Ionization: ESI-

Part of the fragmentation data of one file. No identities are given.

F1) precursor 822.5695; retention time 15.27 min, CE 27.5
mz[61.9883]=100

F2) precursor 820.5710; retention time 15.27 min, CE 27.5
mz[281.2485]=5
mz[255.2327]=5
mz[87.0087]=11
mz[61.9883]=100

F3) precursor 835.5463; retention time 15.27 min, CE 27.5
mz[283.2652]=4
mz[78.9591]=4
mz[75.0087]=8
mz[61.9883]=100

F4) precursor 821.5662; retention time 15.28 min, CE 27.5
mz[61.9883]=100

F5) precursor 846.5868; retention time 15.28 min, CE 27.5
mz[281.2494]=6
mz[112.9857]=11
mz[87.0088]=100
mz[61.9883]=23

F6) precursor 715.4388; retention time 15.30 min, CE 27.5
mz[284.2677]=82
mz[283.2640]=88
mz[281.2485]=100
mz[255.2329]=86
mz[152.9959]=32
mz[78.9591]=56
mz[61.9883]=95

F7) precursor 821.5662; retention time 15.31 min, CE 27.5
mz[61.9883]=100

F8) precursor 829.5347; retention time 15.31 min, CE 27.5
mz[609.8754]=9
mz[491.4866]=6
mz[472.5108]=7
mz[303.2329]=100
mz[294.6750]=7
mz[285.0017]=6
mz[283.2643]=99
mz[259.2424]=14
mz[245.1403]=7
mz[243.0861]=5
mz[201.9447]=6
mz[192.1070]=7
mz[183.0448]=5
mz[161.9830]=6
mz[89.9217]=5
mz[78.9590]=6
mz[61.9883]=64

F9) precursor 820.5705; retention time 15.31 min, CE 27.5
mz[281.2485]=7
mz[255.2329]=6
mz[87.0087]=13
mz[61.9883]=100

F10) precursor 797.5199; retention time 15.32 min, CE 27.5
mz[63.9925]=5
mz[61.9883]=100

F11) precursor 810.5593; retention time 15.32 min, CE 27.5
mz[304.2353]=8
mz[303.2329]=16
mz[284.2666]=12
mz[283.2641]=34
mz[255.2326]=19
mz[152.9959]=13
mz[78.9589]=19
mz[61.9883]=100

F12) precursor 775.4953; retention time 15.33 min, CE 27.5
mz[284.2676]=49
mz[283.2643]=82
mz[282.2522]=18
mz[281.2483]=34
mz[256.2365]=12
mz[255.2327]=66
mz[190.1319]=28
mz[189.1286]=61
mz[152.9960]=18
mz[140.0117]=18
mz[135.0814]=12
mz[78.9590]=45
mz[61.9883]=100

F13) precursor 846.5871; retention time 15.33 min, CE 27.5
mz[283.2642]=5
mz[281.2488]=8
mz[112.9857]=11
mz[87.0087]=100
mz[61.9883]=40

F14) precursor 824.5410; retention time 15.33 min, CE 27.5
mz[303.2332]=11
mz[283.2640]=18
mz[255.2329]=12
mz[152.9959]=6
mz[78.9591]=7
mz[63.9925]=9
mz[61.9883]=100

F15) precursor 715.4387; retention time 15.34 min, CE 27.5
mz[284.2675]=51
mz[283.2642]=59
mz[281.2485]=54
mz[255.2329]=54
mz[189.1285]=5
mz[152.9959]=22
mz[135.0813]=4
mz[134.9862]=4
mz[122.9852]=5
mz[78.9590]=27
mz[61.9883]=100

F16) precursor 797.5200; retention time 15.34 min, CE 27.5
mz[63.9926]=5
mz[61.9883]=100

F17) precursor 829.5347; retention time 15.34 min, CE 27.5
mz[631.2244]=7
mz[313.9162]=8
mz[303.2325]=93
mz[283.2643]=100
mz[268.2336]=8
mz[259.2422]=17
mz[209.1789]=7
mz[196.0365]=8
mz[152.1723]=7
mz[140.0114]=14
mz[118.1328]=6
mz[81.9471]=6
mz[78.9590]=11
mz[61.9883]=60

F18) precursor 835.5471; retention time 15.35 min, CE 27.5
mz[283.2635]=4
mz[281.2482]=5
mz[78.9591]=4
mz[75.0087]=9
mz[61.9883]=100

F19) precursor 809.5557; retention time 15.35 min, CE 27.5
mz[304.2354]=7
mz[303.2324]=11
mz[284.2677]=6
mz[283.2642]=11
mz[255.2337]=8
mz[78.9591]=7
mz[75.0088]=7
mz[61.9883]=100

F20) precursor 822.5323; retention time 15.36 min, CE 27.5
mz[61.9883]=100

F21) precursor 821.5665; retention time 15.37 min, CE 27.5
mz[61.9883]=100

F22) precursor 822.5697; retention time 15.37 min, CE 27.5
mz[283.2638]=5
mz[78.9591]=4
mz[61.9883]=100

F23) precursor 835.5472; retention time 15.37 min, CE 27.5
mz[283.2641]=4
mz[75.0087]=7
mz[61.9883]=100

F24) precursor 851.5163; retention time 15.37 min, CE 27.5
mz[303.2323]=7
mz[283.2646]=11
mz[281.2487]=7
mz[78.9590]=6
mz[61.9883]=100

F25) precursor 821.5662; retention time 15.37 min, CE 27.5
mz[61.9883]=100

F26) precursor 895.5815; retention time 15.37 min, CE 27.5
mz[98.3337]=74
mz[87.0086]=100

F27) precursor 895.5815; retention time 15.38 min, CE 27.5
mz[283.2646]=73
mz[98.3368]=83
mz[87.0088]=100

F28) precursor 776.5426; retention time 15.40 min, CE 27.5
mz[283.2635]=21
mz[281.2485]=72
mz[255.2328]=100
mz[152.9959]=10
mz[125.0012]=12
mz[78.9590]=43
mz[61.9883]=83

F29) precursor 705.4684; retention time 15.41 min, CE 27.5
mz[284.2682]=12
mz[283.2632]=16
mz[281.2481]=17
mz[269.2118]=11
mz[256.2365]=12
mz[255.2329]=45
mz[152.9958]=52
mz[122.9852]=19
mz[78.9590]=100
mz[61.9883]=27

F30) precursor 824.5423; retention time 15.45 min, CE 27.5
mz[303.2328]=6
mz[283.2636]=13
mz[255.2329]=7
mz[152.9959]=4
mz[78.9591]=8
mz[63.9925]=10
mz[61.9883]=100

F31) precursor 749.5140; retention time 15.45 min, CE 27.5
mz[303.2327]=16
mz[283.2643]=18
mz[255.2335]=8
mz[152.9955]=6
mz[78.9590]=10
mz[72.9929]=5
mz[61.9883]=100

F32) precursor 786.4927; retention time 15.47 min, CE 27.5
mz[419.2549]=13
mz[303.2330]=10
mz[283.2643]=93
mz[281.2489]=18
mz[255.2331]=10
mz[152.9958]=54
mz[78.9591]=38
mz[61.9883]=100

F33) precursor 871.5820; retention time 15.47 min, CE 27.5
mz[61.9883]=100

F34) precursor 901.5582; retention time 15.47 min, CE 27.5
mz[283.2641]=100
mz[78.9588]=90

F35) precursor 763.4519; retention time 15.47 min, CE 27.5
mz[61.9883]=100

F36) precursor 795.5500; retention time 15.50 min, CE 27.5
mz[61.9883]=100

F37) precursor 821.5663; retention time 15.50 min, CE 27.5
mz[61.9883]=100

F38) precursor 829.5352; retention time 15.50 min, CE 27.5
mz[465.9115]=7
mz[357.2828]=8
mz[303.2329]=87
mz[283.2642]=90
mz[280.2360]=7
mz[279.2325]=19
mz[209.1455]=8
mz[205.1964]=10
mz[196.0391]=8
mz[146.9657]=7
mz[140.0108]=9
mz[79.0470]=8
mz[78.9591]=22
mz[61.9883]=100

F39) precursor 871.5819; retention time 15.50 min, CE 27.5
mz[61.9883]=100

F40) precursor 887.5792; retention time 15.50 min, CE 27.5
mz[283.2646]=4
mz[146.9660]=4
mz[69.0985]=4
mz[61.9883]=100

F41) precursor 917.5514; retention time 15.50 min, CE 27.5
mz[283.2643]=100
mz[98.3366]=78

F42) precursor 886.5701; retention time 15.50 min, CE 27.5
mz[283.2631]=6
mz[75.0087]=5
mz[61.9883]=100

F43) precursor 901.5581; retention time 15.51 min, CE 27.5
mz[283.2643]=100
mz[98.3336]=78
mz[78.9590]=85

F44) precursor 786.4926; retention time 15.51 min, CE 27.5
mz[437.2667]=7
mz[419.2570]=13
mz[303.2328]=10
mz[284.2679]=5
mz[283.2642]=100
mz[281.2482]=10
mz[255.2329]=6
mz[152.9959]=49
mz[99.0088]=4
mz[96.9694]=6
mz[78.9590]=34
mz[72.9930]=5
mz[61.9883]=68

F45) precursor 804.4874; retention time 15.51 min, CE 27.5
mz[297.2802]=4
mz[283.2650]=6
mz[281.2485]=61
mz[279.2324]=6
mz[255.2328]=30
mz[78.9590]=7
mz[61.9883]=100

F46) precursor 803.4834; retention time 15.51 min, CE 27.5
mz[61.9883]=100

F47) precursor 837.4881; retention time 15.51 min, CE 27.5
mz[283.2641]=4
mz[78.9590]=5
mz[61.9883]=100

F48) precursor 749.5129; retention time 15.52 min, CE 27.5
mz[303.2330]=13
mz[283.2642]=20
mz[255.2324]=5
mz[152.9955]=6
mz[78.9590]=10
mz[61.9883]=100

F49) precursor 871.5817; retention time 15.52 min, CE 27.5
mz[61.9883]=100

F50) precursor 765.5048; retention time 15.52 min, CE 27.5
mz[303.2328]=43
mz[283.2640]=48
mz[259.2426]=6
mz[152.9958]=6
mz[135.0816]=8
mz[78.9590]=13
mz[61.9883]=100

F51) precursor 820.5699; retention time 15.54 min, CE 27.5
mz[281.2484]=6
mz[255.2330]=5
mz[87.0087]=4
mz[61.9883]=100

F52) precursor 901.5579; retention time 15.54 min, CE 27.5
mz[283.2635]=93
mz[98.3355]=100
mz[78.9590]=96

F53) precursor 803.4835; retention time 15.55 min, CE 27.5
mz[61.9883]=100

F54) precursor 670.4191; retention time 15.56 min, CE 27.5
mz[283.2645]=9
mz[172.1059]=8
mz[171.1023]=11
mz[78.9590]=8
mz[61.9883]=100

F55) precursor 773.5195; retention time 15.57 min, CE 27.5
mz[297.2429]=4
mz[284.2676]=5
mz[283.2646]=15
mz[279.2331]=16
mz[152.9959]=11
mz[96.9696]=5
mz[78.9590]=18
mz[61.9883]=100

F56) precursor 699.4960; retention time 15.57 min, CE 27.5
mz[284.2673]=13
mz[283.2644]=17
mz[281.2485]=31
mz[255.2331]=18
mz[236.1372]=6
mz[235.1339]=11
mz[152.9956]=7
mz[113.0248]=6
mz[78.9590]=12
mz[69.0345]=4
mz[61.9883]=100

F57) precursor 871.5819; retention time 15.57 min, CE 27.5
mz[61.9883]=100

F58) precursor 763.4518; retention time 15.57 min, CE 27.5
mz[61.9883]=100

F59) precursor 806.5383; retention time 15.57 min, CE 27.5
mz[284.2675]=22
mz[283.2641]=36
mz[282.2523]=8
mz[281.2489]=12
mz[280.2362]=49
mz[279.2328]=77
mz[255.2327]=12
mz[152.9960]=7
mz[129.9758]=7
mz[78.9590]=16
mz[72.9931]=39
mz[61.9883]=100

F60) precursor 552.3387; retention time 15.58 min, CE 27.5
mz[327.2339]=7
mz[284.2693]=9
mz[283.2398]=15
mz[152.9958]=20
mz[140.0115]=6
mz[78.9590]=32
mz[61.9883]=100

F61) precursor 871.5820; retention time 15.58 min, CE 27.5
mz[61.9883]=100

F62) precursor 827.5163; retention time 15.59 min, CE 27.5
mz[283.2642]=12
mz[279.2329]=22
mz[78.9590]=7
mz[61.9883]=100

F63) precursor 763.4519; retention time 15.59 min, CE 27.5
mz[283.2644]=6
mz[152.9960]=5
mz[61.9883]=100

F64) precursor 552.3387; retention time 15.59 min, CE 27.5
mz[327.2324]=18
mz[284.2672]=7
mz[283.2414]=17
mz[242.0438]=11
mz[196.0373]=6
mz[152.9959]=16
mz[140.0120]=13
mz[78.9590]=27
mz[61.9883]=100

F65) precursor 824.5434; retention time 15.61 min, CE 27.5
mz[303.2334]=6
mz[283.2635]=14
mz[255.2330]=6
mz[152.9956]=6
mz[146.9660]=6
mz[78.9591]=12
mz[63.9926]=9
mz[61.9883]=100

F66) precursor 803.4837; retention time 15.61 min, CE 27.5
mz[61.9883]=100

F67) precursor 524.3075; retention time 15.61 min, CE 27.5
mz[283.2646]=8
mz[152.9957]=8
mz[78.9590]=13
mz[61.9883]=100

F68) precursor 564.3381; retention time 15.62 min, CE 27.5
mz[284.2671]=13
mz[283.2639]=37
mz[255.2321]=12
mz[152.9958]=19
mz[101.0244]=85
mz[78.9590]=24
mz[61.9883]=100

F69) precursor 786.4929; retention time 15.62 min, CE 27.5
mz[437.2675]=7
mz[419.2570]=14
mz[303.2328]=9
mz[284.2677]=6
mz[283.2640]=100
mz[281.2474]=7
mz[280.2368]=10
mz[279.2328]=52
mz[255.2328]=9
mz[152.9958]=59
mz[78.9590]=44
mz[61.9883]=93

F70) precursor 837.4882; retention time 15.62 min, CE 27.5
mz[283.2639]=6
mz[78.9590]=4
mz[61.9883]=100

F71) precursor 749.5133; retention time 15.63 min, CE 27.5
mz[303.2329]=18
mz[283.2640]=23
mz[255.2330]=6
mz[152.9956]=4
mz[78.9590]=10
mz[61.9883]=100

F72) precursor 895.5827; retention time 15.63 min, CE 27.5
mz[98.3339]=65
mz[87.0087]=100

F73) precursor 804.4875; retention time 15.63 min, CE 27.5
mz[283.2645]=7
mz[281.2485]=31
mz[279.2329]=8
mz[255.2329]=15
mz[78.9590]=6
mz[61.9883]=100

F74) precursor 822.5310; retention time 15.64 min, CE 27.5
mz[61.9883]=100
